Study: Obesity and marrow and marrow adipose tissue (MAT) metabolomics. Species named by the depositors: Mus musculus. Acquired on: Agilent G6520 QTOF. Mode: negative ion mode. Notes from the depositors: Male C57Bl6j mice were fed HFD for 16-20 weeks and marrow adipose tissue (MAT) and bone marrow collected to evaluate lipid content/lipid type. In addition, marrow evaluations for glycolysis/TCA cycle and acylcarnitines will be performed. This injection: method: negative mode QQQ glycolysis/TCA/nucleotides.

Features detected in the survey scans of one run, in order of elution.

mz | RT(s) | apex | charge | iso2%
808.127 | 1285 | 1.5e3 | 1 | -
479.298 | 1285 | 1.2e3 | - | -
317.097 | 1285 | 1.1e3 | - | -
346.098 | 1285 | 9.1e2 | - | -
474.257 | 1286 | 1.4e3 | - | -
289.100 | 1287 | 8.9e2 | - | -
502.270 | 1288 | 1.4e3 | - | -
341.034 | 1288 | 1.2e3 | - | -
304.067 | 1288 | 1.1e3 | - | -
329.930 | 1288 | 9.1e2 | - | -
545.301 | 1288 | 8.7e2 | - | -
450.320 | 1288 | 7.8e2 | - | -
294.893 | 1289 | 1.1e3 | - | -
188.984 | 1289 | 8.8e2 | - | -
212.933 | 1290 | 1.2e3 | - | -
476.331 | 1290 | 1.2e3 | - | -
435.287 | 1290 | 1.2e3 | - | -
447.273 | 1291 | 1.3e3 | - | -
475.276 | 1291 | 1.2e3 | - | -
326.026 | 1291 | 1.1e3 | - | -
605.346 | 1291 | 9.4e2 | - | -
474.261 | 1292 | 1.2e3 | - | -
248.048 | 1292 | 1.1e3 | - | -
404.998 | 1292 | 8.6e2 | - | -
275.109 | 1292 | 8.4e2 | - | -
546.318 | 1293 | 1.3e3 | - | -
230.989 | 1293 | 9.2e2 | - | -
360.146 | 1293 | 8.9e2 | - | -
249.115 | 1293 | 7.7e2 | - | -
365.895 | 1294 | 1.4e3 | - | -
331.107 | 1295 | 1.5e3 | - | -
209.067 | 1295 | 1.0e3 | - | -
500.272 | 1295 | 9.2e2 | - | -
389.126 | 1296 | 1.4e3 | - | -
435.290 | 1296 | 1.2e3 | - | -
419.275 | 1296 | 8.3e2 | - | -
346.094 | 1296 | 8.0e2 | - | -
460.235 | 1297 | 1.1e3 | - | -
514.297 | 1297 | 9.3e2 | - | -
459.309 | 1297 | 9.0e2 | - | -
518.286 | 1297 | 7.7e2 | - | -
403.002 | 1298 | 1.2e3 | - | -
332.142 | 1298 | 9.7e2 | - | -
544.306 | 1298 | 9.1e2 | - | -
636.363 | 1298 | 8.7e2 | - | -
539.256 | 1298 | 7.6e2 | - | -
253.017 | 1299 | 1.2e3 | - | -
450.316 | 1299 | 1.1e3 | - | -
249.977 | 1299 | 9.6e2 | - | -
348.882 | 1300 | 1.2e3 | - | -
259.819 | 1300 | 8.1e2 | - | -
317.097 | 1301 | 1.2e3 | - | -
331.922 | 1301 | 1.0e3 | - | -
477.277 | 1302 | 1.4e3 | - | -
506.302 | 1302 | 1.3e3 | - | -
180.992 | 1302 | 1.2e3 | - | -
474.265 | 1302 | 1.0e3 | - | -
256.240 | 1302 | 9.9e2 | - | -
401.202 | 1302 | 8.4e2 | - | -
519.281 | 1303 | 9.7e2 | - | -
329.927 | 1304 | 9.1e2 | - | -
591.332 | 1304 | 8.5e2 | - | -
547.316 | 1305 | 8.0e2 | - | -
390.256 | 1306 | 1.6e3 | - | -
581.356 | 1306 | 9.9e2 | - | -
465.260 | 1306 | 9.6e2 | - | -
415.182 | 1306 | 8.6e2 | - | -
235.926 | 1306 | 8.0e2 | - | -
276.052 | 1307 | 1.0e3 | - | -
332.139 | 1307 | 8.4e2 | - | -
337.904 | 1308 | 1.6e3 | - | -
443.021 | 1308 | 9.2e2 | - | -
476.328 | 1309 | 9.1e2 | - | -
450.317 | 1309 | 8.9e2 | - | -
699.365 | 1309 | 7.9e2 | - | -
543.301 | 1309 | 7.8e2 | - | -
477.270 | 1310 | 1.6e3 | - | -
270.901 | 1310 | 9.3e2 | - | -
375.186 | 1310 | 8.1e2 | - | -
419.276 | 1311 | 1.0e3 | - | -
511.289 | 1311 | 8.6e2 | - | -
408.286 | 1312 | 1.6e3 | - | -
372.140 | 1312 | 8.9e2 | - | -
486.256 | 1313 | 1.5e3 | - | -
435.284 | 1313 | 9.7e2 | - | -
518.292 | 1313 | 9.0e2 | - | -
459.311 | 1313 | 8.2e2 | - | -
420.235 | 1313 | 7.9e2 | - | -
516.285 | 1314 | 1.0e3 | - | -
460.235 | 1314 | 9.7e2 | - | -
253.020 | 1315 | 1.5e3 | - | -
499.282 | 1315 | 1.3e3 | - | -
119.017 | 1315 | 1.1e3 | - | -
520.295 | 1316 | 7.5e2 | - | -
329.096 | 1317 | 1.5e3 | - | -
546.316 | 1317 | 1.0e3 | - | -
194.916 | 1317 | 9.1e2 | - | -
474.847 | 1318 | 9.8e2 | - | -
403.000 | 1319 | 1.3e3 | - | -
447.268 | 1319 | 1.2e3 | - | -
299.823 | 1319 | 9.0e2 | - | -
235.925 | 1319 | 8.2e2 | - | -
365.227 | 1319 | 7.8e2 | - | -
208.074 | 1320 | 8.4e2 | - | -
276.056 | 1320 | 8.0e2 | - | -
445.251 | 1321 | 1.2e3 | - | -
699.360 | 1321 | 1.0e3 | 1 | -
331.103 | 1322 | 1.6e3 | - | -
532.323 | 1322 | 1.3e3 | - | -
219.848 | 1322 | 1.2e3 | - | -
514.291 | 1322 | 8.3e2 | - | -
291.101 | 1322 | 8.1e2 | - | -
544.305 | 1322 | 7.5e2 | - | -
565.271 | 1323 | 8.1e2 | - | -
432.265 | 1323 | 7.8e2 | - | -
514.299 | 1324 | 1.2e3 | - | -
356.999 | 1324 | 8.3e2 | - | -
294.893 | 1325 | 1.1e3 | - | -
288.071 | 1325 | 1.1e3 | - | -
276.053 | 1325 | 1.1e3 | - | -
546.320 | 1325 | 1.1e3 | - | -
289.094 | 1325 | 1.0e3 | - | -
404.995 | 1325 | 9.5e2 | - | -
500.268 | 1325 | 9.0e2 | - | -
364.240 | 1325 | 8.4e2 | - | -
664.341 | 1325 | 8.0e2 | - | -
177.043 | 1325 | 7.7e2 | - | -
591.336 | 1326 | 8.5e2 | - | -
253.017 | 1327 | 1.2e3 | - | -
450.319 | 1327 | 9.6e2 | - | -
390.132 | 1327 | 9.3e2 | - | -
209.065 | 1327 | 8.6e2 | - | -
476.317 | 1327 | 7.7e2 | - | -
502.266 | 1330 | 1.4e3 | - | -
673.346 | 1330 | 1.1e3 | 1 | 48
447.274 | 1331 | 1.1e3 | - | -
329.930 | 1331 | 8.8e2 | - | -
432.273 | 1331 | 7.6e2 | - | -
476.333 | 1332 | 1.0e3 | - | -
174.062 | 1332 | 9.2e2 | - | -
419.281 | 1332 | 7.9e2 | - | -
663.349 | 1333 | 1.3e3 | - | -
543.296 | 1333 | 8.4e2 | - | -
249.974 | 1333 | 7.8e2 | - | -
445.245 | 1334 | 1.2e3 | - | -
605.349 | 1334 | 7.9e2 | - | -
683.342 | 1334 | 7.6e2 | - | -
446.243 | 1335 | 1.4e3 | - | -
475.280 | 1335 | 1.2e3 | - | -
516.286 | 1335 | 1.0e3 | - | -
209.067 | 1335 | 9.4e2 | - | -
447.270 | 1335 | 9.3e2 | - | -
180.992 | 1335 | 8.8e2 | - | -
528.298 | 1335 | 8.0e2 | - | -
199.807 | 1336 | 1.3e3 | - | -
194.908 | 1336 | 9.1e2 | - | -
253.016 | 1337 | 9.8e2 | - | -
233.062 | 1337 | 8.9e2 | - | -
539.255 | 1337 | 7.5e2 | - | -
637.342 | 1338 | 1.2e3 | - | -
341.037 | 1338 | 9.3e2 | - | -
431.189 | 1338 | 9.2e2 | - | -
485.264 | 1339 | 1.1e3 | - | -
348.883 | 1339 | 1.1e3 | - | -
545.303 | 1339 | 8.2e2 | - | -
250.984 | 1340 | 1.3e3 | - | -
506.301 | 1340 | 1.1e3 | - | -
426.028 | 1341 | 1.3e3 | - | -
329.927 | 1341 | 9.8e2 | - | -
420.233 | 1341 | 9.7e2 | - | -
459.312 | 1341 | 9.4e2 | - | -
331.925 | 1341 | 8.8e2 | - | -
398.866 | 1341 | 8.0e2 | - | -
390.131 | 1341 | 7.5e2 | - | -
419.221 | 1342 | 1.2e3 | - | -
372.140 | 1342 | 8.3e2 | - | -
753.375 | 1342 | 7.6e2 | 1 | 56
119.012 | 1343 | 9.5e2 | - | -
431.183 | 1343 | 7.6e2 | - | -
404.997 | 1344 | 8.4e2 | - | -
256.239 | 1346 | 1.2e3 | - | -
491.277 | 1346 | 1.2e3 | - | -
304.068 | 1346 | 8.4e2 | - | -
460.242 | 1347 | 9.9e2 | - | -
380.912 | 1347 | 7.5e2 | - | -
293.894 | 1348 | 1.3e3 | - | -
419.274 | 1348 | 8.6e2 | - | -
544.305 | 1348 | 7.9e2 | - | -
579.332 | 1349 | 1.2e3 | - | -
276.052 | 1349 | 1.0e3 | - | -
256.240 | 1350 | 1.1e3 | - | -
248.050 | 1350 | 8.9e2 | - | -
476.327 | 1350 | 8.9e2 | - | -
341.033 | 1350 | 7.7e2 | - | -
419.216 | 1351 | 1.1e3 | - | -
356.998 | 1351 | 8.6e2 | - | -
346.094 | 1351 | 8.1e2 | - | -
486.258 | 1352 | 1.6e3 | - | -
546.319 | 1352 | 1.0e3 | - | -
288.070 | 1352 | 9.5e2 | - | -
727.365 | 1352 | 8.6e2 | - | -
388.136 | 1353 | 1.7e3 | - | -
673.347 | 1353 | 1.0e3 | 1 | -
177.042 | 1353 | 1.0e3 | - | -
435.282 | 1353 | 8.8e2 | - | -
331.106 | 1354 | 1.5e3 | - | -
474.261 | 1354 | 1.4e3 | - | -
261.062 | 1354 | 1.2e3 | - | -
445.252 | 1354 | 1.1e3 | - | -
164.838 | 1354 | 9.3e2 | - | -
683.340 | 1354 | 7.7e2 | 1 | -
365.893 | 1355 | 1.6e3 | - | -
276.055 | 1355 | 8.1e2 | - | -
270.901 | 1357 | 9.9e2 | - | -
293.894 | 1358 | 1.3e3 | - | -
477.274 | 1358 | 1.1e3 | - | -
341.041 | 1358 | 8.6e2 | - | -
119.020 | 1359 | 9.0e2 | - | -
253.021 | 1361 | 1.4e3 | - | -
348.879 | 1361 | 1.2e3 | - | -
233.061 | 1362 | 8.9e2 | - | -
514.300 | 1362 | 8.5e2 | - | -
331.922 | 1363 | 9.1e2 | - | -
458.225 | 1363 | 8.5e2 | - | -
389.128 | 1364 | 1.0e3 | - | -
419.218 | 1364 | 8.5e2 | - | -
420.235 | 1366 | 8.0e2 | - | -
326.025 | 1367 | 1.3e3 | - | -
329.096 | 1367 | 1.3e3 | - | -
331.105 | 1368 | 1.3e3 | - | -
517.280 | 1368 | 1.2e3 | - | -
531.310 | 1368 | 1.2e3 | - | -
637.349 | 1368 | 9.5e2 | - | -
699.356 | 1368 | 8.8e2 | - | -
617.351 | 1368 | 7.8e2 | - | -
516.295 | 1369 | 1.0e3 | - | -
261.060 | 1369 | 9.9e2 | - | -
375.186 | 1369 | 9.1e2 | - | -
416.270 | 1369 | 9.1e2 | - | -
681.353 | 1370 | 8.7e2 | - | -
500.272 | 1370 | 8.0e2 | - | -
445.257 | 1371 | 1.0e3 | - | -
248.048 | 1371 | 9.2e2 | - | -
665.339 | 1371 | 8.0e2 | - | -
256.241 | 1372 | 1.1e3 | - | -
341.035 | 1372 | 1.0e3 | - | -
276.052 | 1372 | 9.3e2 | - | -
543.295 | 1372 | 8.7e2 | - | -
212.933 | 1374 | 1.4e3 | - | -
304.065 | 1374 | 9.4e2 | - | -
214.921 | 1374 | 7.7e2 | - | -
673.344 | 1375 | 1.1e3 | - | -
447.260 | 1375 | 8.5e2 | - | -
331.925 | 1376 | 9.6e2 | - | -
506.304 | 1377 | 9.9e2 | - | -
546.313 | 1377 | 8.5e2 | - | -
230.919 | 1377 | 8.3e2 | - | -
514.295 | 1377 | 8.3e2 | - | -
637.340 | 1378 | 1.0e3 | - | -
119.019 | 1378 | 9.8e2 | - | -
194.909 | 1379 | 1.1e3 | - | -
516.287 | 1379 | 9.2e2 | - | -
581.353 | 1379 | 8.5e2 | - | -
284.271 | 1380 | 1.1e3 | - | -
389.125 | 1380 | 1.1e3 | - | -
317.101 | 1380 | 9.7e2 | - | -
637.349 | 1380 | 9.2e2 | - | -
450.319 | 1380 | 8.9e2 | - | -
329.928 | 1382 | 1.1e3 | - | -
661.370 | 1382 | 7.8e2 | 1 | -
505.291 | 1383 | 1.6e3 | - | -
416.273 | 1383 | 9.2e2 | - | -
475.285 | 1384 | 1.0e3 | - | -
395.874 | 1384 | 9.4e2 | - | -
346.096 | 1384 | 8.7e2 | - | -
276.056 | 1384 | 8.0e2 | - | -
390.134 | 1384 | 7.6e2 | - | -
343.999 | 1385 | 1.1e3 | - | -
253.015 | 1385 | 1.0e3 | - | -
419.216 | 1386 | 1.1e3 | - | -
531.305 | 1387 | 1.2e3 | - | -
420.228 | 1387 | 9.2e2 | - | -
288.071 | 1387 | 8.6e2 | - | -
270.900 | 1388 | 9.4e2 | - | -
459.312 | 1388 | 8.0e2 | - | -
673.351 | 1390 | 1.1e3 | - | -
275.108 | 1390 | 7.8e2 | - | -
330.085 | 1390 | 7.7e2 | - | -
250.981 | 1391 | 1.0e3 | - | -
445.242 | 1391 | 9.4e2 | - | -
389.122 | 1391 | 8.6e2 | - | -
136.894 | 1391 | 7.7e2 | - | -
565.278 | 1391 | 7.5e2 | - | -
253.020 | 1393 | 1.1e3 | - | -
291.103 | 1393 | 7.8e2 | - | -
348.881 | 1394 | 9.8e2 | - | -
663.348 | 1395 | 1.1e3 | - | -
521.010 | 1395 | 8.3e2 | - | -
435.289 | 1396 | 1.1e3 | - | -
299.823 | 1396 | 9.4e2 | - | -
289.097 | 1396 | 7.8e2 | - | -
294.893 | 1398 | 1.3e3 | - | -
472.254 | 1398 | 1.2e3 | - | -
346.093 | 1398 | 7.5e2 | - | -
446.243 | 1399 | 1.2e3 | - | -
637.341 | 1399 | 8.9e2 | - | -
491.270 | 1400 | 1.1e3 | - | -
458.228 | 1400 | 8.2e2 | - | -
367.891 | 1401 | 8.5e2 | - | -
420.236 | 1401 | 8.2e2 | - | -
505.292 | 1403 | 1.4e3 | - | -
532.317 | 1403 | 1.2e3 | - | -
673.347 | 1403 | 9.5e2 | - | -
317.094 | 1403 | 9.1e2 | - | -
485.267 | 1403 | 8.0e2 | - | -
326.026 | 1404 | 9.5e2 | - | -
256.241 | 1405 | 9.1e2 | - | -
475.283 | 1405 | 9.1e2 | - | -
506.302 | 1405 | 8.3e2 | - | -
531.306 | 1405 | 8.2e2 | - | -
288.069 | 1405 | 7.7e2 | - | -
331.103 | 1406 | 1.4e3 | - | -
250.985 | 1406 | 1.2e3 | - | -
516.285 | 1406 | 8.5e2 | - | -
309.105 | 1407 | 1.0e3 | - | -
445.243 | 1408 | 9.4e2 | - | -
419.218 | 1409 | 1.2e3 | - | -
531.313 | 1410 | 1.0e3 | - | -
637.348 | 1410 | 8.6e2 | - | -
416.270 | 1411 | 1.0e3 | - | -
276.056 | 1412 | 9.6e2 | - | -
219.846 | 1412 | 7.7e2 | - | -
699.370 | 1413 | 7.5e2 | - | -
317.098 | 1414 | 8.0e2 | - | -
472.256 | 1415 | 1.0e3 | - | -
261.063 | 1416 | 1.1e3 | - | -
248.050 | 1416 | 8.4e2 | - | -
331.107 | 1416 | 8.1e2 | - | -
517.280 | 1417 | 1.0e3 | - | -
502.269 | 1417 | 9.8e2 | - | -
531.302 | 1417 | 8.2e2 | - | -
272.889 | 1418 | 7.6e2 | - | -
316.067 | 1419 | 9.3e2 | - | -
445.252 | 1419 | 8.2e2 | - | -
389.127 | 1420 | 7.7e2 | - | -
491.278 | 1421 | 1.1e3 | - | -
368.887 | 1421 | 8.1e2 | - | -
276.933 | 1422 | 1.3e3 | - | -
416.274 | 1422 | 9.4e2 | - | -
447.276 | 1423 | 1.1e3 | - | -
288.071 | 1423 | 8.2e2 | - | -
435.291 | 1423 | 7.7e2 | - | -
194.911 | 1424 | 1.2e3 | - | -
485.269 | 1424 | 8.6e2 | - | -
261.060 | 1424 | 1.1e3 | - | -
472.253 | 1425 | 1.0e3 | - | -
439.880 | 1425 | 9.5e2 | - | -
253.022 | 1426 | 1.2e3 | - | -
343.998 | 1426 | 8.2e2 | - | -
434.301 | 1427 | 1.3e3 | - | -
331.922 | 1427 | 1.1e3 | - | -
389.122 | 1427 | 8.0e2 | - | -
177.043 | 1428 | 8.1e2 | - | -
208.074 | 1428 | 8.1e2 | - | -
235.925 | 1429 | 9.5e2 | - | -
475.280 | 1429 | 9.4e2 | - | -
444.872 | 1429 | 8.1e2 | - | -
299.822 | 1429 | 8.1e2 | - | -
505.288 | 1430 | 1.5e3 | - | -
663.354 | 1430 | 8.2e2 | - | -
248.048 | 1432 | 1.1e3 | - | -
637.353 | 1432 | 8.2e2 | - | -
194.908 | 1433 | 1.1e3 | - | -
250.981 | 1433 | 9.8e2 | - | -
445.247 | 1433 | 8.0e2 | - | -
446.242 | 1434 | 1.0e3 | - | -
276.053 | 1434 | 9.6e2 | - | -
506.307 | 1434 | 9.0e2 | - | -
699.360 | 1434 | 7.5e2 | - | -
256.239 | 1437 | 1.0e3 | - | -
546.318 | 1438 | 7.5e2 | - | -
315.907 | 1438 | 7.5e2 | - | -
294.893 | 1439 | 1.4e3 | - | -
412.829 | 1440 | 7.7e2 | - | -
155.949 | 1441 | 1.6e3 | - | -
418.233 | 1441 | 1.1e3 | - | -
390.134 | 1441 | 7.8e2 | - | -
477.268 | 1442 | 1.1e3 | - | -
532.319 | 1442 | 9.1e2 | - | -
315.912 | 1442 | 8.7e2 | - | -
332.142 | 1442 | 7.7e2 | - | -
119.015 | 1443 | 9.3e2 | - | -
474.255 | 1443 | 7.5e2 | - | -
316.066 | 1444 | 9.3e2 | - | -
371.873 | 1444 | 8.1e2 | - | -
446.238 | 1445 | 1.0e3 | - | -
256.241 | 1446 | 8.3e2 | - | -
291.101 | 1446 | 8.2e2 | - | -
485.273 | 1446 | 7.7e2 | - | -
233.062 | 1450 | 1.0e3 | - | -
